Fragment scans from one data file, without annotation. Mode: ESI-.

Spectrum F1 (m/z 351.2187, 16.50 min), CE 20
[351.2180, 1000] [113.0242, 6].

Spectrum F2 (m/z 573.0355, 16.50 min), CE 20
[573.0348, 60] [351.0561, 45] [297.0041, 62] [289.0372, 54] [276.0254, 65] [275.0222, 1000].

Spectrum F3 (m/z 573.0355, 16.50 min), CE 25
[297.0043, 61] [289.0380, 41] [276.0255, 68] [275.0222, 1000].

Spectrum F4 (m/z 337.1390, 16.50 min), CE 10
[270.1543, 1000] [269.1508, 90].

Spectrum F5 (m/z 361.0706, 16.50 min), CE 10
[361.1503, 192] [361.0700, 1000].

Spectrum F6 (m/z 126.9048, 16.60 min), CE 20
[126.9048, 1000] [55.0298, 7].

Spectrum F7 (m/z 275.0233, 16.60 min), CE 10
[275.0231, 1000] [229.8741, 6] [195.0660, 17].

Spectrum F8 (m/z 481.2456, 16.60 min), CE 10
[481.2445, 1000] [413.1427, 5].

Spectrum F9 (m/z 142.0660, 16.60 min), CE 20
[142.0659, 1000] [141.0534, 14].

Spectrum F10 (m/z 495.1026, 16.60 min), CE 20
[449.0965, 163] [428.1177, 35] [427.1962, 32] [427.1145, 387] [407.0938, 115] [406.0904, 1000] [384.1085, 125] [208.0761, 55] [175.0241, 100] [113.0236, 165] [96.9593, 45].

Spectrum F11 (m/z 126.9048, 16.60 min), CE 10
[127.0762, 12] [127.0510, 8] [127.0394, 7] [127.0146, 112] [126.9048, 1000] [126.8810, 25] [126.0307, 79] [125.8730, 37].

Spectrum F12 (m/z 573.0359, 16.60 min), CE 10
[573.0351, 1000] [418.1173, 231] [374.1273, 139] [351.0561, 32] [297.0045, 44] [289.0381, 40] [275.0226, 543].

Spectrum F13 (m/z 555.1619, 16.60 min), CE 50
[335.1391, 68] [306.1156, 44] [305.1004, 138] [304.0969, 1000] [279.1211, 75] [278.1176, 581] [276.1020, 105] [275.0580, 43] [263.0932, 32] [262.0862, 95] [261.0785, 41] [260.1071, 42] [252.1018, 47] [249.0785, 88] [248.0706, 103] [177.0543, 38] [175.0387, 39] [157.0754, 31] [149.0595, 43] [142.0648, 55] [116.0492, 67] [113.0230, 89] [100.0026, 243] [99.0074, 65] [95.0124, 44] [87.0073, 40] [85.0281, 167] [75.0073, 47] [74.0233, 155] [71.0124, 105] [59.0124, 71].

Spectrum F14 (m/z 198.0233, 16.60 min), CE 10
[198.0231, 1000] [150.0560, 17] [134.0611, 164].

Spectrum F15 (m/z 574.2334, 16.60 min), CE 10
[574.2331, 238] [419.1203, 102] [418.1175, 684] [375.1311, 52] [374.1276, 422] [315.0540, 95] [289.0384, 181] [276.0262, 84] [275.0227, 1000] [193.0346, 31].

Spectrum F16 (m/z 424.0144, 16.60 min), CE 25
[327.9811, 40] [314.0463, 80] [294.0556, 1000] [286.0512, 38] [281.9758, 109] [272.0358, 41] [198.0231, 742] [113.0243, 46].

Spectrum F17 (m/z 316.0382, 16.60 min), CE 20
[316.0373, 59] [252.0757, 145] [220.0051, 1000] [210.0650, 104] [203.0827, 218] [172.0380, 53] [147.0564, 157].

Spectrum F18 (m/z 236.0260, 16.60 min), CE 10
[236.0256, 1000] [230.0213, 11] [229.0179, 126] [196.0476, 6] [191.9187, 5] [178.0509, 9] [145.9308, 59] [101.9408, 13].

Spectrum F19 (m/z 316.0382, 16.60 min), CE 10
[316.0377, 1000] [252.0757, 327] [220.0051, 491] [210.0650, 93] [203.0827, 70] [147.0564, 87] [112.9856, 22] [82.0298, 20].

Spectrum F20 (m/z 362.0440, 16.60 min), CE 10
[362.0431, 55] [316.0377, 172] [294.0557, 1000].

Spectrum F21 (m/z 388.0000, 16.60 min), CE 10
[387.9997, 970] [345.0127, 99] [344.0099, 745] [343.0020, 505] [320.8863, 51] [301.0038, 43] [300.0198, 36] [299.0081, 121] [298.0043, 1000] [254.0147, 87] [213.1128, 35] [193.0348, 34] [187.9280, 50] [175.0242, 83] [145.9302, 278] [113.0238, 76] [101.9402, 48].

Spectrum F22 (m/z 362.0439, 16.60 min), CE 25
[294.0557, 569] [220.0051, 52] [198.0231, 1000].

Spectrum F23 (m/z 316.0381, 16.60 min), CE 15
[316.0378, 324] [252.0757, 324] [220.0051, 1000] [210.0650, 140] [203.0827, 198] [147.0564, 181].

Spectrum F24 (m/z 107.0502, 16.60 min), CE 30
[107.0501, 1000] [92.0263, 27] [65.0394, 17].

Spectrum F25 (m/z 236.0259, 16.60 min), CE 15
[236.0256, 1000] [230.0212, 56] [229.0178, 616] [196.0471, 21] [178.0509, 26] [163.0764, 48] [149.0608, 34] [145.9307, 118] [101.9408, 29] [79.9573, 40].

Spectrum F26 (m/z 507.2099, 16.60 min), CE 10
[507.2092, 1000] [113.0240, 6].

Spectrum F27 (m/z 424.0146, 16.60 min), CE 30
[294.0557, 392] [286.0513, 31] [281.9758, 73] [198.0231, 1000] [134.0611, 34].

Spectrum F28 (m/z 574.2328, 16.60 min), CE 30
[315.0534, 139] [289.0377, 352] [276.0254, 139] [275.0220, 1000] [209.0808, 35] [195.0652, 52] [193.0342, 35] [113.0231, 74] [79.9559, 30].

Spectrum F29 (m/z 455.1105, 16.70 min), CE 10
[455.1093, 1000] [397.1508, 23] [232.9836, 159] [175.0248, 25] [170.9828, 7] [113.0242, 14].

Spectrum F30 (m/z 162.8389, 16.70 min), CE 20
[162.8388, 1000] [125.8728, 9] [119.0499, 20] [118.9924, 9] [82.0295, 15].

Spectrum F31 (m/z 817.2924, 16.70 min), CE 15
[595.1647, 149] [397.1506, 1000] [373.0394, 42] [175.0248, 347] [113.0243, 168].

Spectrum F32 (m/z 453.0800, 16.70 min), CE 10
[453.0793, 1000] [209.0789, 11] [175.0237, 6].

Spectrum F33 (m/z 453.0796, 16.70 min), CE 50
[182.0833, 46] [181.0795, 719] [165.0547, 392] [163.0390, 128] [153.0547, 84] [151.0345, 60] [150.0312, 1000] [148.0156, 63] [123.0137, 96] [122.0362, 94] [96.9590, 32] [85.0284, 41] [79.9562, 48].

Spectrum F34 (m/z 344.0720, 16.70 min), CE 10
[344.0713, 1000] [300.0817, 11] [193.0354, 8].

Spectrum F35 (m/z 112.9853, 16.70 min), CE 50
[68.9953, 1000].

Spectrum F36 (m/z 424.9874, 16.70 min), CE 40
[299.0240, 71] [295.0283, 256] [271.0291, 51] [251.0383, 35] [215.0714, 1000] [171.0815, 224] [165.0555, 39] [164.9175, 745] [136.9226, 74] [113.0243, 34] [85.0294, 30].

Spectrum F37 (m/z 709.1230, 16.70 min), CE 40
[295.0284, 1000] [273.0206, 69] [251.0385, 56] [215.0715, 980] [171.0815, 106] [169.0658, 80] [113.0243, 55].

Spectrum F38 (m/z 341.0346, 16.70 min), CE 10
[341.0340, 1000] [295.0589, 16] [273.0439, 12] [261.0769, 6] [113.0241, 7].

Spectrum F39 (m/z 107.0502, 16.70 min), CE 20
[107.0501, 1000] [106.9434, 9] [106.9117, 10] [106.0421, 11].

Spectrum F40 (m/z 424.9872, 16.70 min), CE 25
[345.1346, 38] [345.0295, 92] [299.0238, 32] [295.0283, 825] [215.0714, 105] [164.9175, 1000] [113.0243, 53].

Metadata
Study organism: Homo sapiens
Dataset: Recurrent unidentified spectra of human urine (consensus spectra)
